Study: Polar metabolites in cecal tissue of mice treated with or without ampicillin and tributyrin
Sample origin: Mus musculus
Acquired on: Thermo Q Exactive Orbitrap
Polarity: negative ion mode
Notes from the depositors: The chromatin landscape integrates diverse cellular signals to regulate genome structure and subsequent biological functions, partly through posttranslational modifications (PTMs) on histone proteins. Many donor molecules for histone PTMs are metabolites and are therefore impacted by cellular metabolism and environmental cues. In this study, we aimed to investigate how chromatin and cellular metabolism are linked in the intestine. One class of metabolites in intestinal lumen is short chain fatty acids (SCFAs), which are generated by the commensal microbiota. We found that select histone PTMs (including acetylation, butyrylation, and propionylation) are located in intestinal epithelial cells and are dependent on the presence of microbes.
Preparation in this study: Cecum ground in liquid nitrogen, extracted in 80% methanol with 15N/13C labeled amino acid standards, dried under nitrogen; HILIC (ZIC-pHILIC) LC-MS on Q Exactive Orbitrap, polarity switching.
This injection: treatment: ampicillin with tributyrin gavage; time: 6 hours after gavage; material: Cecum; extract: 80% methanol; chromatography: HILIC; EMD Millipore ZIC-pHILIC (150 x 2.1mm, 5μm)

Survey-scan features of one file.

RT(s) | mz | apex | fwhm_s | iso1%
127 | 237.117 | 5.7e4 | 9 | -
128 | 529.463 | 4.6e5 | 12 | 38
128 | 591.261 | 4.6e5 | 12 | 44
128 | 474.363 | 4.2e5 | 9 | -
128 | 457.226 | 4.1e5 | 7 | -
128 | 497.294 | 3.8e5 | 11 | 42
128 | 702.485 | 3.1e5 | 9 | 53
128 | 655.149 | 3.0e5 | 11 | -
128 | 597.272 | 2.8e5 | 7 | -
128 | 582.510 | 2.7e5 | 12 | -
128 | 557.272 | 2.6e5 | 7 | -
128 | 472.347 | 2.4e5 | 9 | -
128 | 562.357 | 2.4e5 | 7 | -
128 | 685.542 | 2.3e5 | 11 | -
128 | 499.364 | 2.1e5 | 9 | -
128 | 469.284 | 1.9e5 | 7 | -
128 | 475.344 | 1.9e5 | 9 | -
128 | 582.348 | 1.8e5 | 12 | -
128 | 444.316 | 1.8e5 | 9 | -
128 | 566.352 | 1.7e5 | 9 | -
128 | 454.264 | 1.5e5 | 11 | -
128 | 697.432 | 1.5e5 | 9 | -
128 | 529.304 | 1.5e5 | 11 | -
128 | 779.547 | 1.4e5 | 7 | -
128 | 811.626 | 1.4e5 | 9 | -
128 | 569.171 | 1.3e5 | 9 | -
128 | 523.327 | 1.1e5 | 7 | -
129 | 309.280 | 5.0e5 | 14 | 21
129 | 311.296 | 4.8e5 | 12 | 21
129 | 354.247 | 4.6e5 | 9 | -
129 | 72.986 | 4.6e5 | 14 | -
129 | 437.267 | 3.6e5 | 9 | -
129 | 399.275 | 2.3e5 | 14 | -
129 | 431.338 | 2.1e5 | 14 | -
129 | 59.014 | 2.0e5 | 18 | -
129 | 360.222 | 1.8e5 | 9 | -
129 | 281.143 | 1.6e5 | 9 | -
129 | 418.318 | 1.5e5 | 14 | -
129 | 313.079 | 1.5e5 | 16 | -
129 | 401.254 | 1.1e5 | 9 | -
